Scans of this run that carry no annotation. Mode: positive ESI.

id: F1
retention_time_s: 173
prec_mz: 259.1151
Peak|mass/charge|Relative intensity
1|89.059|2
2|106.034|3
3|117.098|4
4|121.086|3
5|123.118|2
6|149.010|1
7|173.077|2
8|187.030|3
9|223.041|2
10|232.131|2
11|236.874|2
12|241.232|3
13|259.116|100
//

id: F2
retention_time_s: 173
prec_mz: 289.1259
Peak|mass/charge|Relative intensity
1|81.069|8
2|95.082|11
3|111.082|6
4|122.112|11
5|123.121|7
6|142.075|8
7|142.989|10
8|147.079|5
9|167.110|10
10|171.011|6
11|174.059|10
12|175.032|7
13|175.965|8
14|184.174|9
15|187.094|9
16|193.083|6
17|199.925|8
18|208.969|6
19|217.013|4
20|227.201|61
21|228.088|8
22|228.201|10
23|233.149|6
24|235.164|6
25|247.153|5
26|257.153|8
27|259.069|9
28|265.099|5
29|266.999|7
30|273.250|5
31|274.114|6
32|287.114|14
33|287.161|14
34|287.295|4
35|289.125|100
//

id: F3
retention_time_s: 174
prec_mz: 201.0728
Peak|mass/charge|Relative intensity
1|95.973|6
2|97.101|3
3|114.971|2
4|153.957|2
5|155.105|3
6|158.970|2
7|172.059|3
8|174.184|3
9|176.970|6
10|177.149|2
11|179.063|3
12|183.169|3
13|189.025|2
14|199.066|3
15|201.073|100
//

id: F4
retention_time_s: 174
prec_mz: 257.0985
Peak|mass/charge|Relative intensity
1|89.058|5
2|90.062|6
3|94.074|6
4|103.072|8
5|131.002|5
6|133.084|12
7|147.076|5
8|151.096|7
9|163.022|6
10|239.161|5
11|240.237|6
12|251.901|2
13|255.162|8
14|255.251|4
15|257.100|100
//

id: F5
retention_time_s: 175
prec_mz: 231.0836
Peak|mass/charge|Relative intensity
1|76.047|10
2|82.942|12
3|93.070|7
4|121.101|10
5|140.905|7
6|146.065|10
7|148.128|8
8|166.102|6
9|173.071|8
10|181.035|7
11|185.086|9
12|186.163|12
13|200.083|11
14|202.223|10
15|205.143|9
16|231.084|100
//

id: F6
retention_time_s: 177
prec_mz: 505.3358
Peak|mass/charge|Relative intensity
1|101.058|1
2|116.050|1
3|157.067|1
4|161.045|1
5|173.085|2
6|181.069|1
7|209.022|1
8|217.109|1
9|231.083|2
10|237.116|1
11|259.134|1
12|262.218|1
13|263.229|1
14|269.072|1
15|279.171|1
16|284.842|1
17|293.201|1
18|296.182|1
19|305.059|1
20|307.154|1
21|332.214|1
22|356.151|1
23|359.183|1
24|361.819|1
25|372.038|1
26|380.856|1
27|385.190|1
28|415.216|1
29|442.311|1
30|486.179|1
31|499.660|1
32|502.260|1
33|503.134|1
34|503.222|1
35|503.318|13
36|505.334|100
//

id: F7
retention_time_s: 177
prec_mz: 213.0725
Peak|mass/charge|Relative intensity
1|85.064|10
2|89.062|15
3|97.063|10
4|113.101|10
5|133.088|5
6|145.066|5
7|146.097|5
8|161.987|6
9|178.997|5
10|188.921|7
11|192.965|6
12|195.117|29
13|206.980|6
14|207.089|6
15|213.071|100
//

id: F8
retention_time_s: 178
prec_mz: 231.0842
Peak|mass/charge|Relative intensity
1|129.065|5
2|171.136|5
3|194.925|5
4|207.942|3
5|213.090|4
6|231.082|100
//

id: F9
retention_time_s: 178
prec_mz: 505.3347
Peak|mass/charge|Relative intensity
1|101.101|2
2|122.109|1
3|137.097|1
4|147.064|1
5|147.113|1
6|150.960|2
7|151.004|1
8|162.030|2
9|164.084|1
10|173.073|1
11|181.065|1
12|197.006|1
13|211.100|1
14|217.038|1
15|228.138|1
16|232.097|1
17|233.196|1
18|272.121|1
19|294.034|1
20|311.229|2
21|327.128|2
22|336.955|1
23|359.087|1
24|383.238|1
25|389.150|1
26|460.277|2
27|487.275|1
28|489.160|1
29|491.116|1
30|503.149|3
31|503.317|12
32|505.335|100
//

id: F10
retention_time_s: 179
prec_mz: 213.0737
Peak|mass/charge|Relative intensity
1|93.066|7
2|105.034|6
3|107.068|5
4|111.079|8
5|131.086|2
6|133.086|6
7|141.056|5
8|145.045|5
9|149.939|11
10|153.079|8
11|172.089|5
12|177.086|9
13|194.153|4
14|195.124|55
15|196.130|9
16|197.046|7
17|197.128|7
18|202.969|6
19|213.074|100
//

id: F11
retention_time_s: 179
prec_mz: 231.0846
Peak|mass/charge|Relative intensity
1|87.042|10
2|97.102|8
3|134.036|12
4|146.096|8
5|171.136|6
6|189.114|7
7|190.939|4
8|202.072|5
9|205.880|4
10|209.112|7
11|231.083|100
//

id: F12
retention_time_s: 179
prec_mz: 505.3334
Peak|mass/charge|Relative intensity
1|110.075|3
2|130.091|2
3|139.110|2
4|157.096|3
5|167.012|3
6|168.095|3
7|171.134|2
8|173.076|4
9|217.103|2
10|221.112|3
11|272.912|2
12|283.173|3
13|313.126|3
14|328.800|2
15|335.848|2
16|338.056|2
17|339.196|2
18|358.995|3
19|382.117|2
20|389.244|2
21|401.822|2
22|406.954|3
23|422.667|4
24|431.217|3
25|447.058|2
26|447.291|2
27|449.960|4
28|458.705|3
29|485.217|2
30|494.193|2
31|502.294|3
32|503.130|3
33|503.319|37
34|503.581|4
35|503.798|3
36|505.336|100
//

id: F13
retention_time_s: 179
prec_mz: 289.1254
Peak|mass/charge|Relative intensity
1|83.084|12
2|95.047|8
3|104.994|7
4|121.967|9
5|123.115|7
6|135.081|9
7|137.095|10
8|161.096|10
9|169.124|5
10|175.021|13
11|176.959|10
12|177.962|11
13|183.135|6
14|183.172|11
15|185.131|7
16|202.108|11
17|212.169|8
18|213.187|10
19|227.201|69
20|228.198|8
21|243.046|7
22|268.252|7
23|269.156|13
24|270.279|9
25|273.111|8
26|287.110|29
27|287.139|7
28|287.168|20
29|289.126|100
//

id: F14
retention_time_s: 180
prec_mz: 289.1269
Peak|mass/charge|Relative intensity
1|81.070|9
2|121.099|3
3|123.076|8
4|133.084|9
5|145.049|8
6|169.098|9
7|169.991|8
8|171.020|7
9|175.013|3
10|183.167|8
11|191.972|8
12|193.051|9
13|207.089|5
14|223.124|7
15|227.201|46
16|228.204|15
17|229.073|8
18|231.082|8
19|232.900|7
20|233.001|9
21|235.214|7
22|245.972|12
23|262.054|10
24|269.151|20
25|276.859|8
26|287.090|6
27|287.112|17
28|289.125|100
//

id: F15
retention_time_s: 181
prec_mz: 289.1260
Peak|mass/charge|Relative intensity
1|81.072|11
2|89.057|12
3|95.085|4
4|109.093|9
5|113.005|11
6|123.116|6
7|124.117|12
8|137.011|13
9|156.105|11
10|163.147|12
11|179.019|15
12|182.040|14
13|183.170|6
14|195.046|16
15|200.053|5
16|209.190|6
17|227.199|100
18|228.229|9
19|241.107|13
20|253.238|7
21|257.173|11
22|269.146|12
23|270.160|24
24|270.278|12
25|287.018|12
26|287.102|22
27|289.125|33
//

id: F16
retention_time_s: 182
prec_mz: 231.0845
Peak|mass/charge|Relative intensity
1|170.156|9
2|199.172|7
3|202.103|11
4|203.075|7
5|206.155|6
6|231.084|100
//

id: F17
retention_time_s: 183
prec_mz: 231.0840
Peak|mass/charge|Relative intensity
1|79.051|5
2|95.084|7
3|105.117|2
4|132.977|6
5|137.026|8
6|141.124|6
7|142.084|3
8|144.007|7
9|144.091|4
10|154.072|6
11|167.017|5
12|171.138|7
13|173.077|10
14|180.092|6
15|184.127|6
16|184.172|4
17|185.081|11
18|194.162|4
19|199.133|7
20|199.939|3
21|202.215|11
22|202.964|6
23|212.091|6
24|212.117|3
25|213.128|4
26|214.078|6
27|214.119|5
28|225.950|5
29|231.083|100
//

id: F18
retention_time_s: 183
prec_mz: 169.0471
Peak|mass/charge|Relative intensity
1|82.069|10
2|121.027|18
3|138.060|14
4|151.098|32
5|169.048|100
//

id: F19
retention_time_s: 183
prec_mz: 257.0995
Peak|mass/charge|Relative intensity
1|97.065|23
2|101.059|20
3|119.003|14
4|133.087|21
5|139.109|18
6|145.991|14
7|167.083|12
8|173.085|17
9|185.134|17
10|219.196|8
11|223.050|29
12|228.223|17
13|238.824|7
14|239.155|44
15|239.234|13
16|240.157|14
17|240.235|12
18|241.166|16
19|255.228|13
20|257.098|100
//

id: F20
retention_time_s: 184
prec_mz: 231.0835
Peak|mass/charge|Relative intensity
1|81.069|8
2|87.042|9
3|115.074|8
4|122.874|5
5|123.955|6
6|155.051|6
7|167.106|6
8|171.115|8
9|173.081|9
10|189.941|6
11|197.069|7
12|198.127|9
13|217.093|6
14|231.084|100
//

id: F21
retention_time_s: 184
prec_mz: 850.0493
Peak|mass/charge|Relative intensity
1|175.990|4
2|212.913|4
3|244.925|4
4|245.939|18
5|246.919|12
6|250.912|3
7|266.926|5
8|297.928|3
9|317.933|4
10|319.933|6
11|320.922|3
12|431.914|3
13|523.958|3
14|543.961|5
15|563.964|7
16|583.974|4
17|675.977|20
18|695.977|8
19|807.998|100
20|809.008|25
21|810.008|5
22|850.048|8
//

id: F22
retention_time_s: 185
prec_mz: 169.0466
Peak|mass/charge|Relative intensity
1|89.058|19
2|107.073|16
3|111.043|11
4|122.053|13
5|128.105|14
6|133.059|8
7|133.091|11
8|151.097|100
9|152.099|8
10|169.049|35
//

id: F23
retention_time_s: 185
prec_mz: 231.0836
Peak|mass/charge|Relative intensity
1|95.052|6
2|119.008|11
3|133.082|9
4|171.140|6
5|186.099|8
6|212.036|7
7|229.198|7
8|231.083|100
//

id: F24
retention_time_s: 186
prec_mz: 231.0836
Peak|mass/charge|Relative intensity
1|77.061|9
2|87.044|7
3|160.072|8
4|185.080|9
5|198.930|6
6|203.000|7
7|203.043|9
8|207.949|6
9|213.172|9
10|213.918|5
11|224.893|5
12|229.219|12
13|231.084|100
//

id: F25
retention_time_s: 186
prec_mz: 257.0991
Peak|mass/charge|Relative intensity
1|74.933|11
2|89.060|13
3|99.082|15
4|162.906|5
5|192.003|8
6|195.121|11
7|206.976|11
8|214.211|12
9|215.069|12
10|215.166|9
11|216.018|12
12|220.214|7
13|233.229|9
14|239.151|31
15|239.236|11
16|240.237|7
17|245.198|11
18|255.159|9
19|255.226|8
20|257.098|100
//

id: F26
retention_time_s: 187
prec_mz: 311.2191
Peak|mass/charge|Relative intensity
1|83.049|5
2|84.951|5
3|87.043|4
4|89.059|5
5|93.069|4
6|109.065|4
7|111.083|7
8|111.111|4
9|127.075|7
10|128.071|5
11|133.099|4
12|145.017|6
13|150.135|5
14|156.987|8
15|159.101|6
16|169.085|6
17|192.968|4
18|209.125|5
19|215.178|6
20|226.226|7
21|233.184|7
22|235.200|6
23|251.155|6
24|254.232|4
25|255.123|4
26|258.164|7
27|275.128|9
28|275.204|7
29|278.876|6
30|281.898|5
31|291.189|11
32|293.223|6
33|294.913|7
34|309.125|8
35|309.194|12
36|311.220|100
//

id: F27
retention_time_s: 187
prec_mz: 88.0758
Peak|mass/charge|Relative intensity
1|86.004|10
2|88.076|100
//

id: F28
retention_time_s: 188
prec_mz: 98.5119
Peak|mass/charge|Relative intensity
1|87.003|99
2|88.010|15
3|95.011|11
4|95.093|18
5|96.009|100
6|97.009|13
//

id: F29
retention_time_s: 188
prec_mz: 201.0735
Peak|mass/charge|Relative intensity
1|88.966|4
2|129.138|3
3|130.073|5
4|130.956|4
5|153.983|4
6|155.972|2
7|156.979|2
8|158.957|4
9|172.031|6
10|175.943|3
11|177.073|2
12|177.977|3
13|188.123|4
14|189.078|7
15|194.967|3
16|201.072|100
//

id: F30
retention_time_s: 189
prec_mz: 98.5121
Peak|mass/charge|Relative intensity
1|86.006|10
2|87.006|60
3|95.089|4
4|96.010|100
//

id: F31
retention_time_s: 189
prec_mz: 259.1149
Peak|mass/charge|Relative intensity
1|79.055|2
2|99.037|2
3|117.094|2
4|121.079|3
5|130.020|2
6|132.026|2
7|137.057|3
8|144.981|2
9|149.006|1
10|152.935|2
11|152.983|3
12|156.975|2
13|177.173|1
14|179.897|4
15|182.042|3
16|202.997|3
17|203.941|1
18|215.083|2
19|216.156|2
20|216.944|2
21|218.936|1
22|223.065|2
23|223.204|1
24|241.153|2
25|250.957|2
26|257.074|1
27|257.099|2
28|257.249|2
29|259.115|100
//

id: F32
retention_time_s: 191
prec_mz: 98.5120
Peak|mass/charge|Relative intensity
1|79.019|11
2|87.006|49
3|96.008|100
//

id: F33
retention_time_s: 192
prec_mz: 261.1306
Peak|mass/charge|Relative intensity
1|85.083|3
2|149.009|4
3|164.928|3
4|164.983|3
5|183.179|2
6|192.181|3
7|199.165|4
8|214.020|3
9|215.933|4
10|220.124|3
11|243.216|3
12|259.112|5
13|261.131|100
//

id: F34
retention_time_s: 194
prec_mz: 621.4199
Peak|mass/charge|Relative intensity
1|77.959|1
2|79.053|1
3|86.098|2
4|87.044|2
5|177.106|1
6|181.018|1
7|190.976|1
8|197.012|2
9|204.977|1
10|228.968|1
11|232.920|2
12|238.069|2
13|245.936|4
14|246.918|3
15|247.087|1
16|261.980|1
17|271.111|1
18|285.950|1
19|287.937|2
20|290.938|2
21|319.200|1
22|331.996|1
23|338.236|1
24|351.957|1
25|353.922|2
26|413.969|3
27|469.207|1
28|470.541|2
29|475.990|4
30|477.979|2
31|540.002|4
32|558.021|2
33|563.237|1
34|577.019|1
35|619.402|4
36|621.419|100
//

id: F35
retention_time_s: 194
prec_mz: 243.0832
Peak|mass/charge|Relative intensity
1|84.080|12
2|101.051|9
3|103.039|8
4|105.032|6
5|160.980|7
6|186.983|11
7|225.160|7
8|226.192|11
9|226.225|10
10|243.085|100
//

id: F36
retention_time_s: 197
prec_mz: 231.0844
Peak|mass/charge|Relative intensity
1|103.081|10
2|128.060|9
3|131.022|11
4|132.956|9
5|141.962|5
6|147.049|8
7|147.926|7
8|173.082|7
9|175.079|9
10|184.034|8
11|188.119|7
12|192.121|6
13|196.122|6
14|209.036|4
15|211.146|7
16|231.085|100
//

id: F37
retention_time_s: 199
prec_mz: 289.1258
Peak|mass/charge|Relative intensity
1|83.085|12
2|95.083|17
3|98.067|7
4|113.021|4
5|121.104|9
6|129.051|14
7|132.082|8
8|161.055|5
9|164.159|13
10|170.070|8
11|173.075|8
12|181.090|8
13|185.032|9
14|185.153|12
15|227.205|19
16|229.077|6
17|231.135|20
18|235.110|7
19|235.201|6
20|272.233|10
21|287.109|13
22|287.145|14
23|287.195|9
24|289.124|100
//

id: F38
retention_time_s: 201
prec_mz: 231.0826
Peak|mass/charge|Relative intensity
1|100.939|10
2|131.973|6
3|171.140|9
4|173.072|7
5|186.078|6
6|188.930|9
7|206.127|7
8|207.949|6
9|231.083|100
//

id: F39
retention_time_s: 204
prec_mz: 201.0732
Peak|mass/charge|Relative intensity
1|85.943|4
2|87.031|5
3|97.067|5
4|135.059|4
5|150.009|5
6|156.984|4
7|170.092|3
8|173.096|7
9|176.979|11
10|184.061|4
11|194.993|9
12|201.073|100
//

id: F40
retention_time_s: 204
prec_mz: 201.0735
Peak|mass/charge|Relative intensity
1|81.070|5
2|87.032|5
3|91.054|4
4|117.109|4
5|155.148|5
6|159.137|5
7|163.064|5
8|164.156|4
9|174.987|4
10|175.983|3
11|176.971|5
12|201.073|100
//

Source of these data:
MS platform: maXis
Run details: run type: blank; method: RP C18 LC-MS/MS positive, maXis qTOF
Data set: AMG 500 antibiotics 09222016
